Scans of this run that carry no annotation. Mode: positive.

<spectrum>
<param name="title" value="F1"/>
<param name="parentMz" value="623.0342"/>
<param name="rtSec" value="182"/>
<peak_mz>269.939 287.944 289.944 290.928 291.936 329.958 331.954 351.960 353.953 393.970 395.967 413.977 415.973 455.986 457.977 475.995 477.987 478.990 540.005 541.011 558.019 623.033</peak_mz>
<relInt>7 5 8 7 5 5 13 9 6 22 5 15 16 20 6 26 39 5 98 12 34 100</relInt>
</spectrum>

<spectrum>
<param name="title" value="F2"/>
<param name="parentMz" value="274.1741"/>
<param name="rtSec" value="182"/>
<peak_mz>98.058 110.069 115.087 127.088 129.097 130.084 132.100 158.060 162.052 164.071 170.106 175.117 184.136 185.105 197.135 198.101 211.144 216.092 240.170 241.108 241.178 246.150</peak_mz>
<relInt>12 12 23 11 24 13 12 12 12 27 12 37 12 25 12 12 36 11 100 11 11 12</relInt>
</spectrum>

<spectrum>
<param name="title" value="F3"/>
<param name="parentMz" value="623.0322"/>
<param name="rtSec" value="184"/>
<peak_mz>129.102 289.945 309.950 331.952 333.949 351.958 353.954 373.963 393.970 395.968 413.978 415.967 455.988 457.986 475.994 477.986 478.974 540.005 541.009 558.019 559.024 623.030</peak_mz>
<relInt>4 6 4 11 4 7 5 5 21 4 13 12 22 5 23 33 4 91 12 28 4 100</relInt>
</spectrum>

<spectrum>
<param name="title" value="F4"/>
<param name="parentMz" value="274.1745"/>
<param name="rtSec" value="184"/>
<peak_mz>112.086 114.065 115.083 121.096 129.097 138.125 143.081 158.116 166.119 175.118 182.153 183.091 184.131 198.146 211.117 211.145 214.180 216.163 240.169 241.174 246.146 272.176</peak_mz>
<relInt>17 18 64 16 19 26 25 21 34 37 26 15 100 15 29 32 14 19 61 15 17 16</relInt>
</spectrum>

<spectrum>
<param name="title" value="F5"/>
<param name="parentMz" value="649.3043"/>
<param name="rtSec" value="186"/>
<peak_mz>120.079 129.101 132.100 157.060 164.068 182.081 183.109 187.107 197.130 201.123 203.063 226.117 227.108 229.122 244.124 245.077 247.126 294.182 316.148 334.160 357.176 647.348</peak_mz>
<relInt>37 100 21 22 25 31 23 25 26 42 83 20 21 32 25 20 29 33 66 20 20 28</relInt>
</spectrum>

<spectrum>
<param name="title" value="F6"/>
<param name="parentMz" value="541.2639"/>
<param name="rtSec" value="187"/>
<peak_mz>110.070 120.078 129.102 130.087 138.065 156.076 166.061 173.129 179.091 187.104 207.088 225.097 235.081 236.085 243.130 253.093 255.143 320.170 338.173 348.165 479.254 541.268</peak_mz>
<relInt>64 14 26 12 13 19 88 25 23 13 30 57 100 15 14 97 17 13 14 11 13 12</relInt>
</spectrum>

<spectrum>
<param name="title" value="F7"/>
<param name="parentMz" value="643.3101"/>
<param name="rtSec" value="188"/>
<peak_mz>110.070 114.067 120.078 129.100 147.113 169.132 171.116 197.128 199.103 201.120 215.138 216.139 229.154 247.117 254.148 282.147 283.142 337.184 362.184 429.179 579.327 641.343</peak_mz>
<relInt>9 9 12 20 13 12 9 9 10 16 100 10 9 9 25 25 10 31 13 30 18 10</relInt>
</spectrum>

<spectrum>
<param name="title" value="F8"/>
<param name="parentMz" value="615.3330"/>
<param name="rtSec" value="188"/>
<peak_mz>127.085 129.099 132.100 155.080 159.074 169.133 201.121 212.105 215.139 228.134 229.115 233.148 238.117 256.128 257.134 272.157 290.172 369.209 370.213 387.222 388.230 499.291</peak_mz>
<relInt>8 13 9 53 13 7 44 8 33 13 12 36 15 69 11 25 14 57 11 100 24 8</relInt>
</spectrum>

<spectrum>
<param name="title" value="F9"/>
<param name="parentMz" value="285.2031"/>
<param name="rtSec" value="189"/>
<peak_mz>120.080 129.099 130.087 147.112 175.120 183.089 185.162 199.181 208.136 211.123 219.186 226.157 239.172 244.102 244.165 245.167 251.139 252.167 255.109 256.120 272.113 283.163</peak_mz>
<relInt>13 18 25 45 15 11 19 12 11 24 12 27 16 10 100 16 10 14 27 16 10 15</relInt>
</spectrum>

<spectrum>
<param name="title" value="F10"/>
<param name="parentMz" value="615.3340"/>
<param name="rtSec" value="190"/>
<peak_mz>120.080 129.099 155.080 159.076 197.127 201.122 211.143 215.137 228.133 229.123 229.153 233.150 238.117 244.166 256.129 257.128 272.156 274.143 369.209 370.212 387.223 388.225</peak_mz>
<relInt>9 18 57 15 10 48 14 33 14 12 11 31 15 10 80 11 21 9 59 10 100 29</relInt>
</spectrum>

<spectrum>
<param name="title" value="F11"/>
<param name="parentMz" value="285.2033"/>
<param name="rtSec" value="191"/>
<peak_mz>110.069 112.088 120.077 129.102 130.085 147.107 175.085 175.118 185.161 187.114 190.112 207.078 211.127 211.146 226.127 226.156 239.170 244.165 251.133 255.115 266.161 283.159</peak_mz>
<relInt>21 13 24 27 25 16 11 29 19 11 13 12 12 13 12 24 16 100 15 18 13 37</relInt>
</spectrum>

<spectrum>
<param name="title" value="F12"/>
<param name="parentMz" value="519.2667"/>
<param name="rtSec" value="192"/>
<peak_mz>110.070 120.079 129.100 155.081 167.091 173.129 178.061 195.087 196.082 197.129 199.104 201.120 215.140 226.113 228.135 233.148 272.162 308.170 364.226 369.209 387.225 517.271</peak_mz>
<relInt>21 21 68 36 41 20 34 100 19 24 19 43 42 19 19 20 34 47 26 41 30 22</relInt>
</spectrum>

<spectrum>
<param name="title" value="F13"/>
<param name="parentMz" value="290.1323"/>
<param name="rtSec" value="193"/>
<peak_mz>110.067 120.077 136.077 144.099 156.093 158.059 159.062 160.077 175.088 175.116 176.080 199.103 221.101 227.119 235.144 243.114 243.146 244.151 245.166 249.102 267.105 275.109</peak_mz>
<relInt>24 43 14 42 16 92 14 29 26 15 19 13 19 12 13 37 100 24 13 20 17 15</relInt>
</spectrum>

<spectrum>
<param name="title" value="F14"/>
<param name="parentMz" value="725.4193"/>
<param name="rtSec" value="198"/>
<peak_mz>129.102 183.114 183.149 191.101 195.111 200.137 201.124 211.145 215.138 228.135 280.200 308.196 312.191 325.186 383.226 401.239 402.245 409.242 480.278 498.292 499.294 500.294</peak_mz>
<relInt>4 4 6 3 5 10 4 9 4 6 4 13 4 12 4 13 4 6 4 100 26 5</relInt>
</spectrum>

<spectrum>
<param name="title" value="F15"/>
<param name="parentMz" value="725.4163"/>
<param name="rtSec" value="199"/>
<peak_mz>120.079 182.081 183.147 191.100 200.141 201.120 211.144 215.137 228.132 279.171 308.195 312.184 325.184 383.224 401.239 409.237 480.276 498.291 499.294 500.295 723.356 725.412</peak_mz>
<relInt>4 6 7 6 11 5 10 7 6 4 18 5 13 4 11 9 4 100 27 5 4 4</relInt>
</spectrum>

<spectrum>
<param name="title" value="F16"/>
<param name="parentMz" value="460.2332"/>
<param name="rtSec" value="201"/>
<peak_mz>110.069 120.079 129.102 136.077 156.076 169.098 212.105 215.133 225.098 227.111 229.119 229.154 244.127 244.169 277.121 439.264 440.251 441.272 457.208 457.263 458.258 458.293</peak_mz>
<relInt>56 85 68 25 37 34 24 28 28 30 26 25 24 25 28 38 42 100 26 36 35 24</relInt>
</spectrum>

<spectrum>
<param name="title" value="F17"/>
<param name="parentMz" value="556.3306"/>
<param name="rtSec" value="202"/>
<peak_mz>110.069 120.080 129.100 136.072 164.069 173.125 183.144 185.091 185.163 200.139 201.121 213.089 213.159 215.141 229.153 230.156 267.132 309.145 326.208 327.212 328.184 344.179</peak_mz>
<relInt>7 11 14 6 4 5 5 19 13 7 10 12 9 5 100 11 6 6 23 9 5 15</relInt>
</spectrum>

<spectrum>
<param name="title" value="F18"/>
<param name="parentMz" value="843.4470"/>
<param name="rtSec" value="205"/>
<peak_mz>155.080 215.139 229.118 233.149 256.129 257.133 272.159 290.169 344.145 345.150 369.211 370.222 387.222 388.225 389.228 429.234 457.228 500.306 554.278 712.350 825.438 843.446</peak_mz>
<relInt>9 8 5 10 20 3 4 4 31 8 27 6 100 18 3 10 7 6 3 3 3 18</relInt>
</spectrum>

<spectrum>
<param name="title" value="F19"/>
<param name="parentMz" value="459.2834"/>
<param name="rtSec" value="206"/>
<peak_mz>110.070 120.080 129.099 137.046 155.082 173.124 183.120 183.145 186.126 187.107 187.137 201.124 207.110 215.139 229.125 240.133 340.266 414.199 441.257 442.270 457.275 459.285</peak_mz>
<relInt>11 18 24 10 8 7 7 7 7 8 7 14 9 8 8 8 12 7 8 7 12 100</relInt>
</spectrum>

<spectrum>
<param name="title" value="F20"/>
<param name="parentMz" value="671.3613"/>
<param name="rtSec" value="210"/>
<peak_mz>120.080 129.099 136.075 169.133 185.090 200.100 201.122 202.127 213.086 215.140 229.119 229.154 230.116 230.152 243.133 267.135 309.140 326.166 328.188 344.183 347.167 443.197</peak_mz>
<relInt>11 7 5 4 9 5 83 7 12 7 45 100 5 10 6 4 5 5 5 15 5 5</relInt>
</spectrum>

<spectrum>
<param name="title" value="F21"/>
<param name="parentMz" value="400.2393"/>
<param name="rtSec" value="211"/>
<peak_mz>120.079 129.099 141.067 143.115 157.095 171.114 173.127 175.113 185.093 207.115 211.147 212.135 222.076 223.078 226.117 245.128 255.144 260.198 272.175 382.201 382.255 398.228</peak_mz>
<relInt>100 46 17 74 27 27 32 26 25 20 23 24 49 18 20 21 33 17 27 17 18 18</relInt>
</spectrum>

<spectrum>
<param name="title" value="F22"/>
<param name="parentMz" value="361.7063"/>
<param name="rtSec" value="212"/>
<peak_mz>120.078 128.104 129.100 132.081 132.098 173.127 174.130 184.104 201.126 203.115 204.059 209.092 226.117 227.107 227.124 244.126 245.135 279.172 304.167 345.180 346.190 359.196</peak_mz>
<relInt>42 8 71 9 7 100 8 17 9 8 20 34 45 8 10 32 11 12 13 9 9 10</relInt>
</spectrum>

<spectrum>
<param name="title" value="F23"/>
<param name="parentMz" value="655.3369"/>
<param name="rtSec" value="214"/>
<peak_mz>120.080 129.101 187.143 188.145 215.137 217.082 226.155 227.157 245.077 263.138 264.139 325.219 328.113 330.164 346.126 391.234 459.207 488.287 489.291 587.356 608.253 653.331</peak_mz>
<relInt>5 11 100 11 27 7 56 8 9 59 10 6 6 11 11 6 5 37 12 7 5 6</relInt>
</spectrum>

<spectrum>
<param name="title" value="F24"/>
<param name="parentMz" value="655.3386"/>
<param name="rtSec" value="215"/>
<peak_mz>110.068 129.100 187.142 188.146 215.138 217.083 226.153 227.157 229.119 245.076 263.138 264.141 325.219 328.111 330.167 346.122 459.205 488.284 489.285 491.178 587.355 655.340</peak_mz>
<relInt>5 13 100 12 30 6 54 8 5 11 63 13 6 8 16 9 5 29 10 5 7 5</relInt>
</spectrum>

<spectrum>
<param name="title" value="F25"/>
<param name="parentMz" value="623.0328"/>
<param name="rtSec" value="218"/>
<peak_mz>120.080 269.935 287.947 289.946 291.937 329.958 331.952 351.960 373.964 393.971 413.976 415.973 455.986 457.988 475.992 477.989 478.990 540.005 541.008 558.018 559.023 623.031</peak_mz>
<relInt>5 6 7 10 6 5 12 8 5 24 15 12 20 6 23 41 5 100 13 30 5 94</relInt>
</spectrum>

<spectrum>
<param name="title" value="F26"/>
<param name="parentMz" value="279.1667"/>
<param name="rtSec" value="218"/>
<peak_mz>103.053 120.080 121.084 137.048 149.022 153.037 205.096 240.117 261.194</peak_mz>
<relInt>12 100 9 4 27 5 3 3 7</relInt>
</spectrum>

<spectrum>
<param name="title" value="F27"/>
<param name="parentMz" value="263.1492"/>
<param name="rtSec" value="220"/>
<peak_mz>120.084 121.097 127.118 135.117 136.055 137.044 138.045 150.125 151.122 161.072 177.044 178.051 181.117 189.141 191.112 191.143 205.100 205.153 206.107 222.143 247.175 263.151</peak_mz>
<relInt>6 6 4 7 4 100 4 13 4 6 4 5 9 4 7 4 5 6 9 4 5 20</relInt>
</spectrum>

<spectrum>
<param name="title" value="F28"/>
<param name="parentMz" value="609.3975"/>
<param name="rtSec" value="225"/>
<peak_mz>110.068 120.081 129.099 143.116 155.083 171.111 183.150 184.155 211.141 229.153 230.154 268.166 269.165 342.238 439.290 607.247 607.334</peak_mz>
<relInt>4 6 5 7 3 6 28 3 15 100 11 13 3 3 7 4 9</relInt>
</spectrum>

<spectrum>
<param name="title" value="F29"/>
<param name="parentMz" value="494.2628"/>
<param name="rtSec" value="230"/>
<peak_mz>120.078 155.116 166.085 183.108 183.147 184.072 200.136 201.124 211.146 229.160 235.112 281.113 294.182 308.198 312.188 335.234 365.212 391.234 409.242 410.250 418.290 475.318</peak_mz>
<relInt>91 31 76 32 34 25 100 26 58 24 37 38 24 36 24 34 26 26 28 27 29 25</relInt>
</spectrum>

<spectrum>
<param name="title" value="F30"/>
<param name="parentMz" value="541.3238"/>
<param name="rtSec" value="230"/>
<peak_mz>110.065 120.080 129.101 136.073 168.100 173.120 185.162 197.132 213.157 215.137 222.134 229.155 238.139 256.116 268.166 277.118 280.152 308.160 523.315 524.308 539.360 541.325</peak_mz>
<relInt>5 10 10 6 7 5 8 8 10 11 5 7 5 5 5 6 7 5 9 7 5 100</relInt>
</spectrum>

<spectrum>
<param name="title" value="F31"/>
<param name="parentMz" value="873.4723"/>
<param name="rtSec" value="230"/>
<peak_mz>183.148 211.143 215.138 308.197 387.224 391.220 393.280 409.242 421.283 462.256 480.261 498.252 522.335 575.351 593.365 595.308 663.339 708.393 760.391 761.387 762.392 873.478</peak_mz>
<relInt>60 89 13 42 18 13 15 16 18 13 13 17 15 19 18 14 30 17 71 38 13 100</relInt>
</spectrum>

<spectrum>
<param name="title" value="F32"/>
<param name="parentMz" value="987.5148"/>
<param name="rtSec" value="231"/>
<peak_mz>200.137 228.133 308.197 309.203 325.188 326.169 391.230 409.239 462.275 480.276 595.309 596.315 636.370 637.368 663.339 707.413 708.404 760.224 760.386 761.392 762.389 987.520</peak_mz>
<relInt>5 9 21 5 14 6 6 11 6 6 12 5 6 7 8 6 5 6 100 51 11 16</relInt>
</spectrum>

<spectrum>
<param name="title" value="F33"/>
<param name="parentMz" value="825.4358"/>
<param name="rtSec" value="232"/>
<peak_mz>155.080 210.122 211.110 215.138 228.134 233.146 238.114 256.126 257.131 272.160 290.171 326.134 351.202 369.212 370.210 387.223 388.226 411.222 439.217 807.437</peak_mz>
<relInt>9 3 6 10 7 9 5 29 4 6 5 10 3 31 6 100 17 7 12 3</relInt>
</spectrum>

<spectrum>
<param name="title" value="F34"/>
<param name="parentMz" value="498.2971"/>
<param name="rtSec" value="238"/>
<peak_mz>120.078 145.100 197.131 198.112 199.144 211.148 213.160 215.142 227.141 309.211 323.237 333.224 335.230 388.263 400.282 406.273 408.257 426.258 463.295 464.297 481.304 482.307</peak_mz>
<relInt>7 9 8 7 10 9 8 7 11 10 9 10 9 26 7 9 9 11 100 35 91 29</relInt>
</spectrum>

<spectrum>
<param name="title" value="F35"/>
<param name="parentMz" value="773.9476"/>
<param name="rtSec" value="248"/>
<peak_mz>337.251 338.253 462.266 463.269 464.269 480.277 481.279 482.278 498.288 499.292 516.296 517.303</peak_mz>
<relInt>15 4 100 29 9 43 13 4 29 8 10 3</relInt>
</spectrum>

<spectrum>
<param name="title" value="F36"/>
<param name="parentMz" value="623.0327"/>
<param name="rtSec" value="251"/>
<peak_mz>269.936 287.946 289.942 291.937 331.952 351.956 353.956 373.962 393.969 395.964 413.977 415.971 455.987 457.982 475.992 477.989 478.990 540.006 541.008 558.017 559.015 623.030</peak_mz>
<relInt>5 4 7 4 10 7 5 5 20 4 13 10 18 6 20 36 5 100 9 33 4 91</relInt>
</spectrum>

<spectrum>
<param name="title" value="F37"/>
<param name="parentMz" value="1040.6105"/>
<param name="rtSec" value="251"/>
<peak_mz>337.249 462.266 463.270 464.265 465.272 480.277 481.279 482.280 498.287 499.289 500.290 516.298 517.303 518.300 533.326 538.279 539.286 1013.580 1031.594 1032.597 1033.599 1034.604</peak_mz>
<relInt>6 79 21 9 5 71 23 7 100 30 12 77 27 7 19 26 9 4 87 55 25 8</relInt>
</spectrum>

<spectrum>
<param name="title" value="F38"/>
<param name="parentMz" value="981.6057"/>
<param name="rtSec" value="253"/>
<peak_mz>319.240 335.198 337.252 338.253 412.283 413.286 428.241 430.295 431.295 446.256 448.305 462.267 463.269 464.265 465.265 466.314 480.276 481.279 482.279 498.288 499.287 516.297</peak_mz>
<relInt>5 4 24 7 54 13 12 21 5 5 12 100 31 15 5 8 38 11 3 18 5 6</relInt>
</spectrum>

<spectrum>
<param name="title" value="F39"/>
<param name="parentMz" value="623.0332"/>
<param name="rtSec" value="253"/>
<peak_mz>204.973 269.936 289.939 290.927 331.953 351.959 353.954 373.964 393.969 395.967 413.974 415.970 455.987 457.985 475.994 477.990 478.990 540.006 541.006 558.015 559.022 623.033</peak_mz>
<relInt>4 4 6 5 12 7 5 5 21 4 14 14 19 6 21 39 4 98 10 31 4 100</relInt>
</spectrum>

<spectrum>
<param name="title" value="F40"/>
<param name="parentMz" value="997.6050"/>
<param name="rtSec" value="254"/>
<peak_mz>337.251 338.253 410.267 428.277 429.280 430.284 446.287 447.294 462.265 463.269 464.295 465.296 480.276 481.280 482.308 483.316 498.287 499.290 516.295</peak_mz>
<relInt>16 4 7 55 15 4 26 7 100 30 17 5 39 12 15 4 25 6 7</relInt>
</spectrum>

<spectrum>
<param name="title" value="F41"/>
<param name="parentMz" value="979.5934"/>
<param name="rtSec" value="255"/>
<peak_mz>335.236 337.251 338.254 410.268 428.278 429.284 446.288 447.292 462.265 463.269 464.293 465.300 480.276 481.279 482.278 498.286 499.292 516.297 979.597</peak_mz>
<relInt>5 13 4 6 11 3 25 8 100 28 17 5 41 12 3 23 7 8 3</relInt>
</spectrum>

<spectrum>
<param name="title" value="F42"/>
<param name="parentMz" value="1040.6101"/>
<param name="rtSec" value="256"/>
<peak_mz>428.274 446.289 447.294 462.263 463.274 464.293 465.300 466.279 466.316 480.276 481.282 498.287 499.261 499.295 500.288 516.294 517.296 538.254 538.283 979.589 1031.598 1032.609</peak_mz>
<relInt>18 70 21 93 17 90 35 20 25 55 29 100 21 18 15 74 17 14 15 17 36 16</relInt>
</spectrum>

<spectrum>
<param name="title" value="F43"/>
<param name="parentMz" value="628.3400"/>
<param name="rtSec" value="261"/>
<peak_mz>121.096 129.101 147.112 177.160 187.144 189.161 191.181 201.163 213.162 215.184 217.139 219.171 220.178 229.151 235.168 407.332 409.345 412.283 414.296 435.327 626.348 628.332</peak_mz>
<relInt>16 16 15 16 22 20 13 27 22 13 13 25 14 100 18 48 21 14 26 13 19 14</relInt>
</spectrum>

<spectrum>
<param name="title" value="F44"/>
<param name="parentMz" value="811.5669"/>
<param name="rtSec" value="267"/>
<peak_mz>158.080 184.072 335.234 336.238 353.247 410.267 411.271 412.282 428.277 429.281 430.290 431.297 446.288 447.293 448.303 464.298 465.300 466.311 486.280</peak_mz>
<relInt>3 4 18 5 6 28 8 8 100 29 18 3 34 11 6 29 9 6 8</relInt>
</spectrum>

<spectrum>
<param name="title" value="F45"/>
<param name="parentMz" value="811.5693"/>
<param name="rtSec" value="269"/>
<peak_mz>184.072 335.236 336.239 337.252 350.108 353.246 410.269 411.272 412.282 428.279 429.222 429.284 430.289 446.289 447.290 448.277 448.304 464.299 465.305 481.325 482.330 486.280</peak_mz>
<relInt>21 38 9 4 6 9 47 15 8 100 4 30 13 66 20 5 6 74 21 9 4 18</relInt>
</spectrum>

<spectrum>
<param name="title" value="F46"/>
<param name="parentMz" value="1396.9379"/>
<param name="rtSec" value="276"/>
<peak_mz>412.283 413.286 430.293 431.296 448.304 449.308 466.314 467.318 468.321 931.626 932.630 933.632</peak_mz>
<relInt>15 4 30 9 30 9 100 27 5 52 31 10</relInt>
</spectrum>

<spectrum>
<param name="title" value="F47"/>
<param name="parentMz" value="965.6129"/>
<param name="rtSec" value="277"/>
<peak_mz>319.239 337.250 338.255 339.266 412.283 413.286 414.289 430.293 431.297 432.299 448.303 449.307 464.281 465.284 466.312 467.317 482.291 483.295 500.301 501.305</peak_mz>
<relInt>4 18 5 3 100 29 4 70 20 3 26 7 80 24 30 8 15 4 13 4</relInt>
</spectrum>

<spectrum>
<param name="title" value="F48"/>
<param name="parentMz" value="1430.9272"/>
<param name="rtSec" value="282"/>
<peak_mz>412.280 413.288 430.293 431.297 448.304 449.307 464.284 465.287 466.315 467.317 468.327 482.291 483.296 500.302 501.304 931.628 932.632 965.614 966.618 967.617 968.623</peak_mz>
<relInt>11 3 26 8 30 10 13 4 100 28 4 12 4 34 10 11 7 45 27 10 3</relInt>
</spectrum>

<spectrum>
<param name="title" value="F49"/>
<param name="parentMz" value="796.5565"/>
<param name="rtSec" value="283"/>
<peak_mz>158.079 213.165 227.140 319.239 337.251 338.255 412.282 413.286 414.290 430.292 431.297 448.302 464.274 466.314</peak_mz>
<relInt>3 4 5 9 32 9 100 27 6 38 10 6 4 9</relInt>
</spectrum>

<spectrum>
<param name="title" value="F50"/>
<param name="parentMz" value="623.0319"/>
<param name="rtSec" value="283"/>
<peak_mz>287.947 289.942 290.928 331.951 333.953 351.959 353.959 393.970 395.968 413.973 415.971 416.959 455.988 457.981 475.994 477.991 478.986 540.006 541.005 558.015 559.014 623.030</peak_mz>
<relInt>5 6 5 10 4 8 4 23 4 14 13 5 16 6 19 34 7 100 11 35 4 96</relInt>
</spectrum>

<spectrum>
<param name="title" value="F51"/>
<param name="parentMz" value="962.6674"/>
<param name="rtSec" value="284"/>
<peak_mz>319.240 337.250 338.254 339.267 412.282 413.286 426.299 430.293 431.297 448.303 449.307 462.319 464.281 465.285 466.313 467.317 480.330 482.290 500.301</peak_mz>
<relInt>4 19 4 3 100 20 3 66 13 25 5 3 79 16 28 5 5 14 12</relInt>
</spectrum>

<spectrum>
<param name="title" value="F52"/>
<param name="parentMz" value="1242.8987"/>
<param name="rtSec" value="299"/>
<peak_mz>355.262 356.265 373.272 374.275 391.283 426.320 427.323 428.327 799.573 800.574 817.583 818.586 819.589 834.609 835.613</peak_mz>
<relInt>22 6 59 16 9 100 27 4 7 4 63 35 10 11 6</relInt>
</spectrum>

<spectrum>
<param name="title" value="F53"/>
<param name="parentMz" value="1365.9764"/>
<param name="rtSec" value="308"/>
<peak_mz>414.298 415.302 432.310 433.314 450.319 451.323 452.326 472.302 899.635 900.638 901.639</peak_mz>
<relInt>15 4 17 5 100 28 5 5 30 18 5</relInt>
</spectrum>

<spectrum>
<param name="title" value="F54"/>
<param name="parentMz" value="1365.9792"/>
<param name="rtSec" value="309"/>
<peak_mz>414.299 415.302 432.310 433.312 448.304 450.320 451.324 452.326 466.315 467.322 472.302 899.638 900.642 901.641 915.631 916.645</peak_mz>
<relInt>20 6 23 6 3 100 30 5 10 4 3 21 12 4 4 4</relInt>
</spectrum>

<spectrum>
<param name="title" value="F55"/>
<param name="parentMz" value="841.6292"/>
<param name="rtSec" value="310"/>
<peak_mz>321.257 339.266 340.269 356.293 357.296 374.303 375.306 392.314 393.318 414.298 415.302 416.304 432.309 433.312 450.320 451.321</peak_mz>
<relInt>6 18 4 75 18 12 4 10 3 100 29 4 20 6 12 3</relInt>
</spectrum>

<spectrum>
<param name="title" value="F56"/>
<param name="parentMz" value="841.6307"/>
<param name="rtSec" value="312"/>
<peak_mz>321.253 339.265 340.271 356.225 356.293 357.295 374.302 391.242 392.247 392.316 412.287 413.297 414.299 415.302 416.311 431.304 432.257 432.312 433.309 450.322 451.323 472.304</peak_mz>
<relInt>6 20 5 5 49 17 8 22 8 8 5 4 100 30 5 3 4 20 4 13 4 9</relInt>
</spectrum>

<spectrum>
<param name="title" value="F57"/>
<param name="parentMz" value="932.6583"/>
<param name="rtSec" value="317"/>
<peak_mz>312.285 337.250 412.281 413.285 414.298 415.302 428.312 429.315 430.293 431.299 432.306 446.325 448.305 449.305 450.320 464.337 466.313 467.317 472.302 486.317 487.319 488.297</peak_mz>
<relInt>7 18 100 27 54 17 28 9 85 25 22 10 39 13 22 13 87 23 24 39 7 16</relInt>
</spectrum>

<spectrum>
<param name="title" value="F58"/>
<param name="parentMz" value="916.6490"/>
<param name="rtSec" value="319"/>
<peak_mz>337.250 339.264 412.282 413.287 414.299 415.301 416.306 428.316 429.318 430.295 431.297 432.308 433.313 448.303 450.318 451.322 466.314 472.303</peak_mz>
<relInt>9 7 37 13 100 29 6 10 5 23 7 34 10 7 32 9 6 19</relInt>
</spectrum>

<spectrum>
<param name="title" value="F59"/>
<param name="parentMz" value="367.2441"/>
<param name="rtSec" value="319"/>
<peak_mz>129.071 136.108 147.116 157.095 161.095 161.140 181.134 199.127 207.111 209.137 225.159 236.138 253.158 279.168 293.202 303.208 325.267 335.241 347.251 365.232 365.313 367.241</peak_mz>
<relInt>7 7 8 5 6 5 13 7 8 8 5 5 10 5 5 10 8 8 7 9 9 100</relInt>
</spectrum>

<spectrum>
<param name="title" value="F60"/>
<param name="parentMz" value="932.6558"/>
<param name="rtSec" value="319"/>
<peak_mz>337.250 339.265 412.283 413.283 414.298 415.301 416.303 428.309 430.294 431.298 432.307 433.314 448.304 449.306 450.317 451.327 466.314 467.316 472.300 484.299 486.317 488.297</peak_mz>
<relInt>10 6 53 16 100 29 5 4 47 16 28 8 22 6 23 7 46 15 6 4 6 12</relInt>
</spectrum>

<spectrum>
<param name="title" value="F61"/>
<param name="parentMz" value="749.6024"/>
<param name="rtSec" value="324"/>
<peak_mz>184.073 252.267 282.277 283.280 300.287 437.190</peak_mz>
<relInt>4 5 100 19 14 5</relInt>
</spectrum>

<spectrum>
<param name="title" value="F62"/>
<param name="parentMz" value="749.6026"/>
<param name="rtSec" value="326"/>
<peak_mz>184.071 252.267 282.277 283.280 300.288 437.191 438.196</peak_mz>
<relInt>17 5 100 18 13 15 3</relInt>
</spectrum>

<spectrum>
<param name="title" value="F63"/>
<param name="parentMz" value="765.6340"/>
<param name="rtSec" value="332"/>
<peak_mz>184.072 185.076 266.280 282.279 283.279 284.293 285.294 302.303 303.307 414.297 428.314</peak_mz>
<relInt>31 8 5 25 6 54 11 100 22 8 5</relInt>
</spectrum>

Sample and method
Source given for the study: animalia
MS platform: maXis
Preparation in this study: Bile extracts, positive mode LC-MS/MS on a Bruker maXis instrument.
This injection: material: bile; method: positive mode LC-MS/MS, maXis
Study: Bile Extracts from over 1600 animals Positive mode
